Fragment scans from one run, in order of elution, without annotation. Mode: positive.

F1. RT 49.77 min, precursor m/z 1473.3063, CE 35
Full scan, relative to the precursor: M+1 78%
m/z 1455.088(100), 735.796(43).

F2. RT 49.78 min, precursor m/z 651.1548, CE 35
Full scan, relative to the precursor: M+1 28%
m/z 271.069(100), 272.095(89), 520.111(77), 519.257(34), 566.109(8), 434.069(5), 476.136(5), 433.019(4), 404.203(2), 564.999(2), 475.036(2).

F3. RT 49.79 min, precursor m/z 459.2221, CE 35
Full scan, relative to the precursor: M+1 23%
m/z 211.073(100), 193.072(42), 441.009(24), 175.097(23), 423.192(18), 135.038(16), 230.961(4), 133.057(3), 187.041(2).

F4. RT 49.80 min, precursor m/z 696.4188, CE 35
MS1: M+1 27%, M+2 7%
m/z 534.528(100), 573.716(65), 301.059(46), 479.305(41), 302.294(39), 650.709(32), 448.007(26), 624.315(24), 664.182(22), 660.859(20), 382.346(20), 564.868(20), 520.280(19).

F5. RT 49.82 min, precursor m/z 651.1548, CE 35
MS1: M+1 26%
m/z 271.048(100), 272.101(74), 520.089(68), 519.237(41), 566.112(6), 434.098(6), 433.086(4), 476.168(4), 565.219(4), 475.107(2).

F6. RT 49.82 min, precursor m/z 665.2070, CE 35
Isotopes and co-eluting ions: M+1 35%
m/z 271.018(100), 433.041(61), 503.160(7).

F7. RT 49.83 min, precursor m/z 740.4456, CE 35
m/z 272.077(100), 271.072(83), 522.155(72), 705.264(55), 273.041(54), 521.144(47), 520.094(32), 274.083(29), 704.647(18), 654.255(18), 234.862(12), 279.040(11), 653.371(11), 323.103(11).

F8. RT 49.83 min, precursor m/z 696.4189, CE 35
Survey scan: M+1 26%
m/z 534.403(100), 409.348(72), 652.444(67), 678.316(59), 451.401(54).

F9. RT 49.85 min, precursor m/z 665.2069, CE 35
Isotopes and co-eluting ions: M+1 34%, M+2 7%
m/z 271.068(100), 433.016(59), 503.171(7).

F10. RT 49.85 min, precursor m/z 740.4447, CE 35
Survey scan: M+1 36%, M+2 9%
m/z 704.997(100), 272.099(63), 271.140(52), 522.132(44), 273.130(35), 521.130(26), 520.190(20), 654.164(20), 274.126(19), 235.028(19), 279.004(18), 367.000(14), 410.861(13), 322.860(11).

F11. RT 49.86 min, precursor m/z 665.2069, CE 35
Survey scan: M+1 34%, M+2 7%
m/z 271.053(100), 434.132(79), 272.117(77), 433.065(51), 504.224(12), 503.079(4), 648.210(3), 520.019(3), 630.253(2).

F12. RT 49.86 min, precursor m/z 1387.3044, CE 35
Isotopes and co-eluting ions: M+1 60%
m/z 1301.338(100), 899.208(45).

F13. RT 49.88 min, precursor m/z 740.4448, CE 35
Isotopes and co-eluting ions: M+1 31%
m/z 704.972(100), 272.116(31), 271.083(25), 234.938(21), 522.212(18), 273.081(17), 278.978(16), 322.944(14), 521.139(13), 367.008(13), 587.062(8), 654.198(8), 411.053(8), 519.624(8).

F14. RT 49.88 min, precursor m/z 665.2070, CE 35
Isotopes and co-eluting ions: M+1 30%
m/z 271.056(100), 434.055(73), 272.045(72), 433.048(45), 504.143(12), 503.051(5), 520.040(3).

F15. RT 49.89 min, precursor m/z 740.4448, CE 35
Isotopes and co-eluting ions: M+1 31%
m/z 705.042(100), 706.035(61), 235.001(20), 278.918(19), 367.052(17), 322.961(13), 410.891(13), 454.904(10), 271.071(10), 499.026(9), 272.101(9), 273.089(9), 587.091(7), 522.162(7).

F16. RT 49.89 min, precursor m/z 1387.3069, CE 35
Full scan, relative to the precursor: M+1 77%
m/z 1342.487(100), 706.313(20), 1134.603(19).

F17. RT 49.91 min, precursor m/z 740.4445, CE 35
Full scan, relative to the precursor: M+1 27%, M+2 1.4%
m/z 706.131(100), 705.292(54), 234.980(27), 278.982(16), 323.015(11), 279.973(11), 272.166(9), 271.140(9), 367.111(8), 587.003(8), 704.549(8), 456.029(7), 324.105(7), 236.037(7).

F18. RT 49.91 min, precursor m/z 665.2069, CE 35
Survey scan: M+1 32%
m/z 272.028(100), 271.073(97), 434.086(83), 433.055(53), 504.246(13), 503.356(8), 314.202(2), 630.381(2), 519.920(2), 368.219(2).

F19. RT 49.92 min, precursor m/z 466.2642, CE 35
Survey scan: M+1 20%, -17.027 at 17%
m/z 294.902(100), 448.268(62), 317.156(49), 449.472(44), 312.788(20), 430.089(19), 342.966(14), 218.065(14), 258.896(13), 290.179(13), 269.113(11), 292.765(11), 335.314(10), 286.316(8).

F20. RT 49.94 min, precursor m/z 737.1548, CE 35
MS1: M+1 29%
m/z 271.076(100), 519.114(55), 651.039(11), 489.237(6), 433.109(3), 719.136(3), 475.175(2), 501.140(2).

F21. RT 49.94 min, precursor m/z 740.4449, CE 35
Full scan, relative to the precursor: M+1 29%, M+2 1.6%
m/z 706.176(100), 705.159(44), 279.039(18), 322.912(12), 235.058(12), 367.026(8), 704.421(8), 410.923(7), 271.070(7), 368.047(6), 280.088(6), 455.237(6), 236.057(5), 273.155(5).

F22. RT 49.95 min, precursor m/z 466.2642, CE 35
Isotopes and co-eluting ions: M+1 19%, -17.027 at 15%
m/z 294.957(100), 448.270(99), 317.076(59), 449.191(56), 312.684(36), 269.321(26), 136.956(23), 397.727(20), 405.457(20), 319.113(19), 422.055(18), 420.921(18), 451.858(16), 430.130(14).

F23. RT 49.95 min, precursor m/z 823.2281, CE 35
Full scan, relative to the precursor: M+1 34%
m/z 519.161(100), 271.110(62), 575.256(7), 433.090(7), 475.147(3), 805.125(3).

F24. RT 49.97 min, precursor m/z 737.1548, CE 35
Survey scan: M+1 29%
m/z 271.015(100), 519.044(52), 651.192(11), 489.172(5), 433.128(3), 719.112(2).

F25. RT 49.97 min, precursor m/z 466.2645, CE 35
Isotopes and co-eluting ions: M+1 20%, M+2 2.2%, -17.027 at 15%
m/z 294.953(100), 317.257(57), 449.329(20), 448.175(20), 312.929(11), 438.495(10), 335.234(8), 269.230(7), 259.010(7), 281.120(6), 458.188(5), 299.168(5), 377.098(5), 304.101(5).

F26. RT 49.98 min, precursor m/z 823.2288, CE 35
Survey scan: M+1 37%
m/z 519.042(100), 271.031(65), 433.116(8), 575.240(7), 805.227(2).

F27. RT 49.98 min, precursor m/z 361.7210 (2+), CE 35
m/z 343.214(100), 333.006(100), 258.411(64), 344.298(49), 296.532(38), 318.493(33), 346.198(31), 314.425(28), 490.439(27), 301.148(27), 302.079(26), 315.374(25), 280.381(22), 340.731(22).

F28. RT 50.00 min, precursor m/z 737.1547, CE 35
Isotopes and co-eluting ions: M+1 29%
m/z 271.087(100), 519.161(46), 651.137(10), 489.078(5), 433.015(3), 605.043(3), 475.180(2), 719.127(2).

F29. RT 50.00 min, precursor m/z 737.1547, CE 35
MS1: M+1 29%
m/z 271.053(100), 519.098(52), 272.037(27), 520.158(22), 651.088(9), 489.205(5), 652.035(5), 605.058(4), 490.205(3), 433.111(3), 719.122(3), 475.147(2).

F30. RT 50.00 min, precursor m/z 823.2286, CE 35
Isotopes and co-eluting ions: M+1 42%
m/z 519.099(100), 271.046(63), 433.078(8), 575.261(7), 475.083(3).

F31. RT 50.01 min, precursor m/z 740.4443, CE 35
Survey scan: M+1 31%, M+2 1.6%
m/z 707.134(100), 706.310(25), 234.864(9), 237.038(8), 369.167(7), 278.926(7), 367.105(7), 280.022(7), 324.102(6), 322.883(6), 368.075(6), 325.145(6), 281.097(5), 236.022(5).

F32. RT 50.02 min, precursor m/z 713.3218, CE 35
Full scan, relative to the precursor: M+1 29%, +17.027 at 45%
m/z 581.271(100), 694.572(76), 695.283(58), 271.011(45), 537.180(28), 549.172(25), 309.221(23), 373.256(23), 464.762(21), 454.154(18), 602.774(16), 465.377(15), 677.580(14), 551.492(14).

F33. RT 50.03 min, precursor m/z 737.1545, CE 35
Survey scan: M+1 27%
m/z 271.057(100), 519.149(45), 272.094(19), 520.118(14), 651.089(10), 605.089(6), 489.152(5), 433.091(4), 606.167(3), 652.155(3), 490.175(3), 475.131(2), 719.032(2).

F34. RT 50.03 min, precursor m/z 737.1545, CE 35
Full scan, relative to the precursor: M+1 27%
m/z 271.043(100), 272.043(65), 521.110(62), 273.126(40), 652.980(18), 519.162(15), 520.027(15), 489.202(5), 607.103(5), 721.230(5), 576.341(4), 695.074(4), 476.993(4), 491.154(4).

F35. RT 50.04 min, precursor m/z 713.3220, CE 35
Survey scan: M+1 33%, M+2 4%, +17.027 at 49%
m/z 581.272(100), 695.171(62), 669.382(51), 565.633(38), 549.424(36), 465.148(30), 301.022(29), 613.635(27), 595.570(25), 696.672(23), 551.117(23), 637.681(23), 447.347(20), 419.149(20).

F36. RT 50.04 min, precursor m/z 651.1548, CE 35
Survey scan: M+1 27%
m/z 271.061(100), 521.175(98), 272.040(73), 273.050(71), 520.217(35), 519.195(16), 567.144(9), 435.191(6), 477.223(4), 433.132(3), 434.063(3), 635.079(3), 476.288(2), 503.083(2).

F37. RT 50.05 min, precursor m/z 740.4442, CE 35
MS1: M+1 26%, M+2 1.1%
m/z 707.214(100), 706.303(48), 322.915(14), 234.891(14), 236.046(11), 369.088(10), 366.761(9), 278.997(9), 280.952(8), 324.301(8), 325.207(7), 367.988(7), 589.106(6), 280.000(6).

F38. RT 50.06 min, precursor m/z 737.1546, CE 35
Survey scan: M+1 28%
m/z 271.058(100), 519.094(39), 272.075(29), 520.183(21), 605.047(10), 606.097(9), 651.087(7), 652.077(5), 489.178(4), 433.031(4), 475.182(2), 490.212(2).

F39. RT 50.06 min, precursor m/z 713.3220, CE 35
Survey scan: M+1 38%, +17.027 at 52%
m/z 695.349(100), 533.266(98), 581.109(72), 551.178(53), 669.592(35), 214.169(27), 269.137(25), 437.368(23), 447.166(21), 393.287(21), 616.742(21), 537.068(19), 353.205(17), 507.286(17).

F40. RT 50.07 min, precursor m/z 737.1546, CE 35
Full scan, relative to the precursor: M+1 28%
m/z 271.079(100), 272.109(69), 521.114(46), 273.076(45), 607.121(28), 520.093(26), 519.173(18), 653.087(15), 606.362(11), 605.137(5), 651.984(4), 490.239(4), 491.258(4), 721.217(4).

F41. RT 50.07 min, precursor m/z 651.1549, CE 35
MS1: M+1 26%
m/z 271.070(100), 521.216(90), 272.097(64), 273.053(55), 520.225(35), 567.092(14), 519.152(13), 435.185(7), 635.148(5), 477.230(5), 434.129(4), 405.261(3), 608.891(3), 433.204(2).

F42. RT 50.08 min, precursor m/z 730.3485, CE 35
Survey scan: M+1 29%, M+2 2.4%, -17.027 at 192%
m/z 712.167(100), 271.072(44), 686.301(42), 698.793(39), 326.804(39), 411.947(31), 598.360(30), 713.648(28), 536.927(27), 552.137(22), 272.143(21), 561.205(21), 519.091(20), 316.336(18).

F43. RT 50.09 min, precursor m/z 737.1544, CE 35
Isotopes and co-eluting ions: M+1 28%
m/z 271.067(100), 272.086(68), 521.069(40), 273.154(39), 607.148(37), 520.160(22), 606.200(16), 519.122(16), 653.093(15), 605.157(7), 652.137(5), 491.189(5), 434.261(4), 435.136(3).

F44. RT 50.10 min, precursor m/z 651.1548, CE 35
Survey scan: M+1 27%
m/z 521.121(100), 271.025(99), 272.068(76), 273.090(70), 520.141(33), 519.047(19), 567.029(10), 435.183(7), 477.220(7), 432.993(3), 566.219(3), 434.151(3), 608.871(3), 635.196(3).

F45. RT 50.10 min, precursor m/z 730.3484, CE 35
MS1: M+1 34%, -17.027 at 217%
m/z 712.348(100), 694.145(85), 685.255(56), 270.955(50), 549.268(47), 670.433(41), 421.950(34), 458.307(29), 668.640(29), 415.236(27), 288.948(27), 607.696(26), 462.098(26), 714.635(25).

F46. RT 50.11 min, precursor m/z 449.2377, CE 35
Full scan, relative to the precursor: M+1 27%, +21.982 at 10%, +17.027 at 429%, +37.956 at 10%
m/z 287.062(100), 431.206(87), 399.127(41), 413.356(30), 317.162(29), 298.185(28), 324.278(26), 382.376(18), 368.314(15), 299.289(12), 402.817(11), 433.957(11), 387.375(10), 203.254(10).

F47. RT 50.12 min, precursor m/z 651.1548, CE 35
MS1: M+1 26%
m/z 271.017(100), 519.047(61), 433.030(6), 565.141(5), 475.088(3).

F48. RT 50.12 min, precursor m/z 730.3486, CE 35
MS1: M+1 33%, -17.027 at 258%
m/z 694.975(100), 686.462(94), 673.386(45), 537.038(43), 716.646(40), 518.886(36), 713.077(32), 596.604(31), 712.382(30), 553.496(29), 557.237(27), 698.602(25), 433.200(24), 325.169(24).

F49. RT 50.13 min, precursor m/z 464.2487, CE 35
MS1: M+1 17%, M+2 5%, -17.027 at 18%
m/z 285.073(100), 302.096(47), 267.172(46), 249.084(33), 255.234(29), 315.032(29), 301.052(19), 231.102(19), 153.042(17), 237.057(16), 279.241(13), 294.963(13), 269.092(12), 135.043(12).

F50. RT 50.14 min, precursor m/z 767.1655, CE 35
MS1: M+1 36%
m/z 301.118(100), 549.143(59), 681.099(24), 463.166(7), 505.112(7), 519.101(6), 749.190(5), 258.097(5), 723.067(5), 286.108(3), 531.189(2).

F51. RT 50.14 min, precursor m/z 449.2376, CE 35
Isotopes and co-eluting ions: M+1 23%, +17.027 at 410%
m/z 287.068(100), 431.215(82), 317.223(38), 324.008(33), 399.100(25), 298.277(24), 405.066(19), 271.133(17), 421.394(12), 407.131(11), 434.245(10), 387.217(10), 223.125(9), 417.232(9).

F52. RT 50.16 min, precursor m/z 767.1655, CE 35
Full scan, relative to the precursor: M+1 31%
m/z 301.078(100), 549.101(62), 681.128(23), 463.101(7), 519.235(7), 749.238(5), 505.196(5), 723.172(4), 258.088(4), 286.191(3), 343.097(2).

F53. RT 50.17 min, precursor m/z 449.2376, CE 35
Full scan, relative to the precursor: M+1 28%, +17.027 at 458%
m/z 431.117(100), 287.147(68), 298.232(63), 324.174(49), 317.020(21), 271.022(16), 434.297(14), 404.883(11), 432.015(11), 399.064(10), 415.318(10), 361.247(9), 404.212(8), 376.242(7).

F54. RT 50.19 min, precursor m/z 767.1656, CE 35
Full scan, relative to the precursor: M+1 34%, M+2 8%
m/z 301.083(100), 549.086(61), 681.022(23), 505.178(6), 463.111(5), 749.182(5), 258.111(5), 519.221(4), 723.093(4), 286.162(3).

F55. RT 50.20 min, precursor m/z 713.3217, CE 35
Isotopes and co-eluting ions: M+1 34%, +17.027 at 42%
m/z 696.440(100), 552.469(93), 670.648(80), 390.442(56), 270.078(48), 403.393(48), 549.047(37), 679.433(37), 581.452(34), 687.155(25), 653.181(23), 349.191(22), 442.360(21), 506.140(20).

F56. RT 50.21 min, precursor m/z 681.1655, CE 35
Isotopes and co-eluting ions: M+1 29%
m/z 301.100(100), 549.110(49), 286.040(10), 595.033(6), 463.148(5), 505.237(3), 258.026(3).

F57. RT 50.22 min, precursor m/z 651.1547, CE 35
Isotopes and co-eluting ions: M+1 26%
m/z 271.049(100), 272.016(87), 520.114(83), 519.114(30), 566.101(8), 434.086(6), 476.208(4), 433.038(4), 565.167(3), 404.141(2), 502.138(2).

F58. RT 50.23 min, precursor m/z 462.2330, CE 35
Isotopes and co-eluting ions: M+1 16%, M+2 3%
m/z 283.050(100), 265.011(93), 444.242(30), 151.027(26), 445.108(24), 312.823(23), 175.051(22), 426.753(19), 409.000(15), 258.716(13), 217.123(12), 247.020(11), 214.173(9), 327.969(8).

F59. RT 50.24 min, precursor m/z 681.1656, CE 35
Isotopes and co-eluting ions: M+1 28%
m/z 301.110(100), 549.118(47), 286.076(9), 595.035(6), 463.145(5), 505.172(3), 257.991(2).

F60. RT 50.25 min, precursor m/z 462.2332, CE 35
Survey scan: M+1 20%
m/z 283.092(100), 265.023(95), 151.144(30), 444.248(30), 409.079(30), 175.126(20), 295.068(20), 214.139(19), 246.879(15), 313.234(15), 445.013(12), 133.114(8), 426.438(8), 328.295(7).

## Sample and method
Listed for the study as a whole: Petroselinum crispum, blank sample
Mass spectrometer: LTQ-FT (Thermo Fisher Scientific)
Run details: cultivar: Paramount; treatment: greenhouse grown; tissue: shoot; organism: Petroselinum crispum
Dataset: LC-MS analysis of parsley
